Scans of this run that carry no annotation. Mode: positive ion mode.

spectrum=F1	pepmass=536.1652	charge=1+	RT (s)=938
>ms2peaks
(147.0654,35) | (149.0446,510) | (167.0551,143) | (221.0839,96) | (223.0630,101) | (225.0423,39) |
(239.0944,60) | (281.0505,585) | (299.0610,999) | (326.9644,43) | (341.0169,82) | (344.9756,200) |
(359.0276,150) | (415.0356,445)

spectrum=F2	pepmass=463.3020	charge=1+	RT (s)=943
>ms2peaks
(107.0845,46) | (109.1018,77) | (113.9142,37) | (123.0801,58) | (123.1158,46) | (133.0852,113) |
(141.1460,45) | (149.0592,104) | (167.0494,47) | (199.0010,48) | (203.1018,36) | (245.9370,42) |
(303.1809,999) | (311.9329,39) | (321.1806,51) | (337.8871,41) | (375.2508,615) | (376.2573,146) |
(403.3165,46) | (405.2491,287) | (415.1291,44) | (417.7372,42) | (441.0173,50) | (445.3062,48)

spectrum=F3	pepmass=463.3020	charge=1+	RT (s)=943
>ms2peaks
(362.3147,34) | (370.7699,229) | (376.3178,70) | (403.3255,45) | (405.2642,999) | (407.1718,34) |
(427.4137,43) | (431.2531,50) | (444.4334,56) | (445.3752,342) | (446.2103,226) | (454.8511,41)

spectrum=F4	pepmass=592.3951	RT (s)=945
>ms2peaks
(147.0439,46) | (165.0591,70) | (166.1460,39) | (191.0928,70) | (192.1147,40) | (209.1155,111) |
(210.1300,77) | (211.1366,48) | (233.2162,32) | (234.2216,36) | (235.1250,243) | (236.1240,169) |
(237.1310,97) | (253.0880,32) | (254.1387,36) | (277.2614,213) | (278.2569,221) | (279.2344,197) |
(280.1945,71) | (281.1732,56) | (321.2913,105) | (322.2776,181) | (323.2773,140) | (461.3254,125) |
(462.3257,502) | (463.3161,676) | (574.4994,361) | (575.4613,999)

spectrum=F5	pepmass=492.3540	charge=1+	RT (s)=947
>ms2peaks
(124.1118,45) | (138.0493,237) | (303.1813,699) | (306.0957,34) | (337.2700,35) | (361.1564,204) |
(362.1594,478) | (363.2735,162) | (364.1739,73) | (364.2771,162) | (375.2514,477) | (405.2489,252) |
(417.2183,191) | (418.2217,999) | (474.2831,155)

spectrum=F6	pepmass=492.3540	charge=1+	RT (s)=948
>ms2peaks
(363.3121,102) | (405.2732,999) | (418.2771,109) | (436.2899,100) | (473.3969,60) | (474.3647,516) |
(475.3565,59) | (483.9910,38)

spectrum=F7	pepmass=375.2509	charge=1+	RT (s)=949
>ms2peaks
(259.1436,59) | (274.1671,95) | (291.1935,999) | (318.1806,89) | (375.2504,988)

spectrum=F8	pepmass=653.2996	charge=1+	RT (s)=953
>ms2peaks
(541.2435,174) | (579.3138,127) | (581.3482,81) | (597.3185,999) | (635.3549,283)

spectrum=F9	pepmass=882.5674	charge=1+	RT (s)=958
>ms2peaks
(216.1143,121) | (298.2112,356) | (302.1886,52) | (363.3369,80) | (367.2941,33) | (385.3303,386) |
(416.4184,43) | (467.4396,500) | (499.3757,472) | (581.4716,820) | (585.5385,204) | (668.5707,523) |
(699.5282,482) | (750.6567,999) | (795.7589,53) | (821.6721,46) | (864.8118,50) | (865.7251,198)

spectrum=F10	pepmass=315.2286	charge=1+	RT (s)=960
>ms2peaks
(133.1348,66) | (148.9467,186) | (165.1363,65) | (187.0585,55) | (189.1729,98) | (193.1572,64) |
(195.1361,159) | (201.1389,73) | (203.1737,52) | (209.1333,86) | (217.2304,76) | (225.2661,53) |
(231.1377,155) | (241.1935,109) | (243.2278,54) | (245.2508,411) | (255.2289,112) | (257.1285,123) |
(258.2364,126) | (259.1948,189) | (271.2549,85) | (273.2545,87) | (279.2263,93) | (287.2581,131) |
(296.2773,99) | (297.2729,999) | (298.3198,259) | (301.1149,55)

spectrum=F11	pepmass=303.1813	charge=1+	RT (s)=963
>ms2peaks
(134.9971,109) | (149.1358,87) | (161.1558,42) | (163.0067,70) | (177.1878,44) | (181.2136,52) |
(187.1717,39) | (189.1638,59) | (191.1160,40) | (201.1653,78) | (203.1766,39) | (205.1606,68) |
(215.1405,68) | (219.0906,327) | (220.0534,223) | (229.2378,81) | (233.2294,90) | (243.1777,73) |
(245.2662,73) | (247.1392,320) | (257.1784,305) | (261.1325,54) | (267.3276,35) | (271.2039,36) |
(275.2833,59) | (284.2961,42) | (285.2457,999) | (286.2541,35)

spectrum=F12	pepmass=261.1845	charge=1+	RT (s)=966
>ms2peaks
(95.1320,31) | (123.1634,47) | (135.0671,405) | (139.0549,76) | (149.0722,591) | (163.1230,602) |
(165.1371,31) | (173.1573,32) | (175.1439,60) | (177.1373,999) | (189.1989,43) | (191.1240,355) |
(201.1520,128) | (203.2260,122) | (205.0854,306) | (215.0656,97) | (217.1766,50) | (219.2005,40) |
(225.2010,30) | (233.1682,111) | (243.1560,901) | (244.1143,93)

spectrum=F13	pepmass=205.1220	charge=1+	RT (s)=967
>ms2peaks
(109.1188,162) | (121.1156,186) | (123.1501,105) | (131.1714,33) | (135.1207,999) | (147.1222,128) |
(149.1375,660) | (159.0703,129) | (163.1650,795) | (164.0149,58) | (177.0962,763) | (187.1896,350) |
(187.9643,63)

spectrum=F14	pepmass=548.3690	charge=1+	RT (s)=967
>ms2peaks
(103.0388,999) | (104.0422,237) | (105.0430,114) | (120.9661,219) | (121.0646,87) | (122.0679,73) |
(133.0852,31) | (147.0650,83) | (147.0808,34) | (164.0080,285) | (165.0904,136) | (166.0942,109) |
(209.1162,52) | (233.1894,90) | (234.1930,78) | (235.1951,42) | (277.2149,101) | (278.2187,127) |
(279.2226,97) | (385.2730,289) | (407.2551,310) | (505.2322,339)

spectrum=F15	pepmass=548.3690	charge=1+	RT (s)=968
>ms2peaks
(147.0842,36) | (165.0923,102) | (166.0851,63) | (191.1090,40) | (209.0985,74) | (210.1113,58) |
(235.1613,216) | (236.1555,156) | (237.1494,51) | (253.1550,50) | (254.1768,52) | (277.2574,149) |
(278.2823,190) | (279.2500,103) | (280.1798,44) | (321.2609,53) | (322.3206,102) | (323.3687,43) |
(417.3298,404) | (418.2925,999) | (419.2739,547) | (505.3472,244) | (530.4138,638) | (531.4539,459)

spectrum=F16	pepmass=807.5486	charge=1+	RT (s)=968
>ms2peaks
(184.0734,31) | (406.2246,52) | (462.2851,66) | (479.3123,72) | (489.2967,60) | (497.3239,59) |
(507.3065,121) | (545.3590,73) | (563.3690,889) | (581.3796,233) | (591.3635,180) | (647.4265,999) |
(665.4377,191) | (675.4214,38) | (731.4846,71)

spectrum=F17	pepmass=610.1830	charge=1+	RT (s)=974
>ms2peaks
(149.0446,152) | (167.0551,47) | (221.0841,252) | (239.0946,158) | (266.9987,37) | (281.0507,126) |
(285.0091,281) | (299.0612,222) | (344.9761,50) | (355.0695,999) | (400.9839,100) | (415.0358,96) |
(418.9945,67)

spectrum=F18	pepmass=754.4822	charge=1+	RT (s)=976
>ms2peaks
(184.1654,300) | (202.0488,53) | (302.2678,134) | (324.2794,87) | (371.2416,999) | (371.9168,56) |
(385.3195,355) | (397.2686,45) | (453.3360,788) | (467.4159,249) | (585.4969,61) | (614.6304,96) |
(654.4897,824) | (655.4084,32) | (707.5510,227) | (736.7323,85) | (737.6611,59)

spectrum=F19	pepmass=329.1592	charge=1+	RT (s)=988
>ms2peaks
(149.1821,31) | (187.1374,999) | (189.1543,53) | (201.2278,30) | (207.1516,53) | (213.1272,79) |
(217.0608,57) | (227.2822,73) | (228.2604,72) | (245.1914,40) | (251.0319,135) | (253.0039,172) |
(255.2793,37) | (259.1879,34) | (268.2789,155) | (269.1832,718) | (271.2318,35) | (273.1200,371) |
(283.2684,71) | (287.2557,34) | (293.1974,31) | (297.3146,37) | (301.2472,44) | (311.2145,418) |
(312.3040,105)

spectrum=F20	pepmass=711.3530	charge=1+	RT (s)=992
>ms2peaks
(305.2509,113) | (371.1821,178) | (386.1360,109) | (437.4272,127) | (495.4163,110) | (581.5320,148) |
(589.3734,198) | (599.6906,115) | (606.3141,116) | (613.7546,617) | (623.4453,161) | (630.5127,128) |
(635.1360,116) | (637.5096,256) | (641.5843,176) | (648.5239,158) | (650.7266,115) | (651.7195,257) |
(653.2378,469) | (654.4729,109) | (667.4011,133) | (671.2673,240) | (675.6830,226) | (676.5482,127) |
(679.4575,461) | (692.5240,202) | (693.6995,999) | (694.6329,521)

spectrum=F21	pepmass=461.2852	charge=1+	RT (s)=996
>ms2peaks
(140.0888,169) | (149.0418,50) | (226.9388,68) | (321.2437,341) | (322.2997,53) | (323.3273,54) |
(339.2864,147) | (345.2119,43) | (347.3081,120) | (348.3043,953) | (349.2498,420) | (373.3251,50) |
(384.2912,54) | (387.2057,178) | (389.1943,57) | (401.2876,202) | (403.3073,131) | (405.2645,625) |
(415.1669,96) | (416.3594,46) | (417.2643,83) | (419.3200,131) | (425.4704,138) | (429.2551,98) |
(431.2504,45) | (433.3119,45) | (443.3328,999) | (444.2729,349)

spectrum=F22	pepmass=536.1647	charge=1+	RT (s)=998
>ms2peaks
(149.0446,536) | (167.0552,146) | (221.0841,107) | (223.0631,106) | (225.0423,35) | (239.0935,62) |
(281.0506,621) | (299.0612,999) | (326.9647,51) | (341.0173,93) | (344.9760,217) | (359.0279,163) |
(415.0359,457)

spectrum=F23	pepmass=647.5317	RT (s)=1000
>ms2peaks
(140.1271,38) | (396.3947,52) | (460.5608,36) | (508.5014,716) | (526.5584,84) | (534.5300,42) |
(535.4927,999) | (536.1406,71) | (538.8849,51) | (547.2795,486) | (547.9485,131) | (600.6461,349) |
(629.6119,129)

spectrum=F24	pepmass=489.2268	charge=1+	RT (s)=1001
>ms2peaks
(105.0699,999) | (119.0491,144) | (140.1068,35) | (335.2550,32) | (377.2530,252)

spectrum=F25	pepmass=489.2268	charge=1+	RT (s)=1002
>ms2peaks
(105.0518,209) | (119.0119,152) | (157.0522,33) | (185.1698,43) | (203.0920,58) | (207.1030,67) |
(209.1425,96) | (229.1255,220) | (231.0845,37) | (233.1176,143) | (247.1142,122) | (263.1417,57) |
(265.0958,140) | (293.1221,459) | (335.2909,93) | (367.1880,31) | (369.1915,481) | (377.3321,999) |
(383.1740,701) | (417.3105,49) | (429.2690,34) | (443.2436,33) | (471.3675,274) | (472.3960,154) |
(474.4574,47)

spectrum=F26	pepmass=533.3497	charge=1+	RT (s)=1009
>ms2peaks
(255.2966,76) | (363.2934,91) | (364.3465,92) | (383.4191,58) | (390.3301,58) | (392.2964,118) |
(393.3008,76) | (420.4264,60) | (421.3390,75) | (435.3999,490) | (445.3448,79) | (457.3758,90) |
(459.1551,71) | (471.6512,74) | (473.4435,199) | (475.4040,251) | (477.4254,109) | (487.2617,129) |
(488.5151,64) | (489.3558,78) | (497.4076,131) | (498.3230,84) | (501.3865,134) | (515.2764,691) |
(516.3669,999) | (517.4581,60) | (521.8603,69) | (524.7930,123)

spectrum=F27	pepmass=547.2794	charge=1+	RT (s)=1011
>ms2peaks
(90.0625,33) | (103.0388,999) | (104.0422,124) | (121.0645,209) | (122.0682,49) | (133.0856,307) |
(134.0884,76) | (147.0647,69) | (147.0799,51) | (148.0831,32) | (165.0907,274) | (166.0941,106) |
(177.1123,50) | (209.1170,84) | (210.1210,44) | (233.1892,52) | (234.1945,53) | (235.1171,46) |
(247.2050,51) | (248.2088,72) | (277.2152,121) | (278.2191,115) | (291.2310,123) | (292.2347,161) |
(349.2574,170) | (435.3185,75) | (461.3828,327)

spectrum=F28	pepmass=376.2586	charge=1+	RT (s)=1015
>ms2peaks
(99.1196,39) | (109.1286,42) | (157.1306,60) | (209.0898,108) | (245.1332,37) | (255.3162,55) |
(256.2226,47) | (271.1048,37) | (274.2927,38) | (275.1770,36) | (291.3166,50) | (292.2723,93) |
(293.1611,482) | (299.2516,90) | (302.2439,199) | (303.1881,33) | (313.2539,58) | (316.2234,71) |
(318.3071,57) | (320.3685,33) | (330.2982,41) | (331.2706,45) | (340.3382,42) | (341.2507,204) |
(346.3271,36) | (357.3857,51) | (358.3042,999) | (359.1889,453)

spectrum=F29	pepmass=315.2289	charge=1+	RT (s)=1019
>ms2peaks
(117.0086,999) | (121.1105,44) | (133.1536,36) | (149.1739,44) | (165.0964,56) | (193.1184,180) |
(195.0572,56) | (203.2052,31) | (209.1465,88) | (233.1847,80) | (241.2530,45) | (255.2358,43) |
(257.2054,41) | (259.2020,44) | (279.2831,34) | (286.2392,41) | (287.3098,33) | (297.1729,310) |
(298.1811,38)

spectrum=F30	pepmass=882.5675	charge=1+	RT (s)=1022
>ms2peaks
(184.1128,67) | (298.2197,491) | (302.3626,43) | (385.4185,146) | (416.4332,41) | (467.4305,835) |
(468.5306,50) | (499.4037,408) | (500.3091,33) | (568.4028,43) | (581.4869,999) | (582.4447,31) |
(585.4648,48) | (668.6145,457) | (699.5651,71) | (742.5958,58) | (750.6730,306) | (782.5786,738) |
(783.4929,45) | (795.6951,70) | (797.6958,39) | (850.7386,37) | (864.5662,101) | (865.7350,130) |
(866.6215,31)

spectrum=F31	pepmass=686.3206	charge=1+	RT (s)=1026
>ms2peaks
(341.0629,31) | (343.1143,32) | (355.1667,42) | (357.1726,43) | (429.1169,111) | (430.1550,79) |
(431.1331,240) | (565.4163,36) | (621.3654,999) | (623.3699,37) | (651.5240,39) | (669.3315,969)

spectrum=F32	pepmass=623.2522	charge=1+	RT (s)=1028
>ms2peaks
(175.1115,151) | (255.0777,138) | (313.1196,92) | (337.0233,36) | (369.1819,114) | (393.0855,304) |
(435.0960,48) | (449.1483,148) | (511.1256,42) | (525.1800,161) | (567.1902,999) | (581.2415,92) |
(623.2523,418)

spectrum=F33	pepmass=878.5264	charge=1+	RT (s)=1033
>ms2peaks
(229.1941,122) | (270.2679,67) | (271.0933,814) | (343.3715,49) | (385.1078,266) | (403.3696,48) |
(457.4071,72) | (459.4049,31) | (499.3539,104) | (517.4121,56) | (571.4482,90) | (613.2522,118) |
(631.4949,38) | (687.5303,63) | (727.5199,54) | (729.5298,54) | (791.5223,51) | (801.4910,75) |
(815.4641,75) | (842.0376,80) | (843.4806,999) | (861.5631,264)

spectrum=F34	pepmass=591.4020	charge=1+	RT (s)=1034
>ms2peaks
(255.2618,858) | (256.2052,82) | (323.3210,52) | (360.0944,31) | (376.7972,41) | (479.5302,44) |
(531.2508,32) | (532.4234,58) | (533.4502,179) | (534.4476,999) | (549.3610,112) | (574.4408,243) |
(575.4826,486) | (583.9218,976) | (584.5345,239)

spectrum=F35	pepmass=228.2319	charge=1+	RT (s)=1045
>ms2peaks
(109.1451,39) | (126.1191,37) | (134.1009,33) | (166.0558,74) | (168.1304,38) | (170.1257,71) |
(175.1476,297) | (182.0630,82) | (183.1153,44) | (186.1063,64) | (191.1904,39) | (193.1770,344) |
(210.1357,569) | (211.1483,999)

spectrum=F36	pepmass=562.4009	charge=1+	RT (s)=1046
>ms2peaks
(255.2250,200) | (357.3878,73) | (421.4561,74) | (423.4452,87) | (427.3049,94) | (432.3034,73) |
(433.3626,72) | (450.3270,224) | (461.3022,75) | (475.2788,143) | (476.4134,87) | (488.5265,67) |
(499.3554,147) | (502.4531,87) | (503.2861,93) | (504.4571,166) | (516.3118,88) | (517.4681,63) |
(525.7834,68) | (526.5105,107) | (527.3755,152) | (529.4327,64) | (530.4429,209) | (543.4932,161) |
(544.4374,999) | (545.3898,817) | (550.7742,75) | (553.9139,81)

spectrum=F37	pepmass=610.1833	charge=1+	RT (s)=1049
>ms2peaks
(149.0447,438) | (167.0553,129) | (221.0841,528) | (225.0426,70) | (239.0947,329) | (266.9986,126) |
(268.9778,44) | (281.0507,278) | (285.0092,999) | (299.0612,470) | (326.9653,34) | (344.9760,150) |
(355.0696,967) | (400.9842,258) | (415.0364,82) | (418.9948,184)

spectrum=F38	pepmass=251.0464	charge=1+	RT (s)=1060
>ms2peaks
(109.1419,46) | (125.1613,38) | (149.1546,59) | (167.1906,48) | (175.0845,76) | (177.2261,57) |
(191.2189,97) | (193.1240,68) | (195.2247,47) | (205.1795,102) | (207.2634,38) | (209.1420,105) |
(215.2185,78) | (223.2717,32) | (232.2308,49) | (233.1902,999) | (234.1594,48)

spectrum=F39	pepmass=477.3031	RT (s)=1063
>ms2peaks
(102.1276,999) | (122.0542,136) | (123.1167,41) | (308.1099,38) | (364.1751,132) | (365.1775,224) |
(415.3908,49) | (421.2404,43) | (459.3398,36) | (459.3866,45)

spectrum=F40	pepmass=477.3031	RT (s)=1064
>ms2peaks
(364.1807,57) | (365.1852,102) | (419.3530,45) | (420.3126,315) | (421.2913,999) | (459.3690,80) |
(460.3116,31)

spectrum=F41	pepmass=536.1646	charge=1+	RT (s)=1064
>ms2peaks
(147.0655,32) | (149.0446,642) | (167.0551,168) | (184.0730,189) | (221.0840,105) | (223.0630,80) |
(225.0426,73) | (239.0943,61) | (281.0505,591) | (299.0611,999) | (326.9652,77) | (341.0168,67) |
(344.9759,325) | (359.0277,123) | (415.0358,162)

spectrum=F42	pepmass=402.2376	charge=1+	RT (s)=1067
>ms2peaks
(149.1551,32) | (300.3154,46) | (318.2532,999) | (319.2959,49) | (325.3239,49) | (327.3649,42) |
(339.3210,94) | (342.2731,46) | (343.3672,41) | (344.3257,30) | (345.3264,94) | (346.3639,71) |
(355.3908,38) | (356.3424,37) | (357.3528,61) | (366.2927,65) | (367.3261,93) | (373.4221,86) |
(383.4251,261) | (384.3777,530) | (385.2771,558)

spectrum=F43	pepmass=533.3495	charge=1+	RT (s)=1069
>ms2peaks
(239.2589,72) | (241.2296,58) | (255.2746,88) | (347.3188,116) | (392.4034,85) | (403.2585,94) |
(421.3605,101) | (436.6687,83) | (439.3229,72) | (445.4388,66) | (457.4264,105) | (470.3055,88) |
(471.9509,65) | (472.5727,78) | (473.4617,190) | (475.2643,289) | (477.2492,547) | (486.6713,90) |
(487.4791,95) | (497.3953,420) | (498.3002,94) | (501.4083,77) | (514.7179,226) | (515.4417,999) |
(516.4048,695) | (522.0354,78) | (524.2804,69) | (525.0521,174)

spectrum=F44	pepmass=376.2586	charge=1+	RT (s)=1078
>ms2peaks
(99.1336,63) | (233.1395,41) | (236.2456,35) | (249.2613,42) | (275.2727,43) | (277.2131,55) |
(288.3055,41) | (291.1776,104) | (292.2273,198) | (293.2025,562) | (294.0727,47) | (299.3273,41) |
(302.1814,240) | (305.2216,36) | (313.2065,64) | (315.3419,39) | (316.3132,101) | (320.2379,55) |
(329.3017,40) | (330.4026,38) | (332.3856,51) | (334.3616,71) | (340.3720,58) | (341.3184,119) |
(344.2855,46) | (348.4130,94) | (358.3297,999) | (359.2560,542)

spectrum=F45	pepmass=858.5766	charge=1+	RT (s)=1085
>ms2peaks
(255.2055,405) | (841.0554,112) | (841.6710,999)

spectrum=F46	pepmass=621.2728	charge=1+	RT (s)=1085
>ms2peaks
(255.2313,35) | (377.0544,94) | (433.1174,129) | (509.1487,188) | (565.2106,999) | (621.2729,842)

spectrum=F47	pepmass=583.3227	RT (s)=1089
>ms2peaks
(95.0859,36) | (99.0440,61) | (117.0909,30) | (123.0419,34) | (133.0855,474) | (155.0096,43) |
(155.0695,37) | (171.1368,32) | (177.1118,123) | (184.0724,37) | (227.1997,50) | (281.2471,999) |
(303.2302,41) | (341.3070,35) | (526.1821,129) | (527.1871,229) | (538.3600,41)

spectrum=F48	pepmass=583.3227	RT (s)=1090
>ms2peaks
(281.2567,200) | (282.2256,33) | (341.3423,313) | (415.3710,56) | (523.4586,33) | (525.5986,56) |
(526.3193,51) | (527.2757,103) | (539.5676,36) | (564.7852,59) | (565.4542,999) | (566.4864,64) |
(575.0469,276)

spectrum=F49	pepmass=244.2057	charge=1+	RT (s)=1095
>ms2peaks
(167.2187,31) | (209.2199,417) | (226.2636,999) | (227.1913,658) | (228.1124,33)

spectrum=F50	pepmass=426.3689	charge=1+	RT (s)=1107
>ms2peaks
(163.0541,58) | (256.1989,40) | (294.3089,32) | (300.3645,33) | (312.9456,44) | (318.3461,57) |
(323.2457,34) | (326.7172,530) | (327.7147,36) | (328.3933,35) | (338.3317,30) | (341.0760,52) |
(348.3535,33) | (363.3604,37) | (366.3813,116) | (368.4088,182) | (370.3205,65) | (380.4657,54) |
(381.4046,84) | (390.3592,65) | (391.3377,106) | (394.3361,46) | (399.1187,36) | (408.3610,669) |
(409.4075,999) | (410.2849,55) | (417.0892,34) | (417.9306,110)

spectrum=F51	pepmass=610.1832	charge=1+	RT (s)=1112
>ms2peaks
(149.0446,198) | (167.0551,54) | (184.0729,36) | (221.0840,283) | (239.0945,177) | (266.9980,49) |
(281.0504,134) | (285.0090,365) | (299.0610,231) | (344.9757,56) | (355.0693,999) | (400.9837,135) |
(415.0354,105) | (418.9944,86)

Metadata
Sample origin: Homo sapiens
Instrument: LTQ Orbitrap Velos
Time: 48 h
Treatment: mock infection (control)
Material: primary lung fibroblasts
Method: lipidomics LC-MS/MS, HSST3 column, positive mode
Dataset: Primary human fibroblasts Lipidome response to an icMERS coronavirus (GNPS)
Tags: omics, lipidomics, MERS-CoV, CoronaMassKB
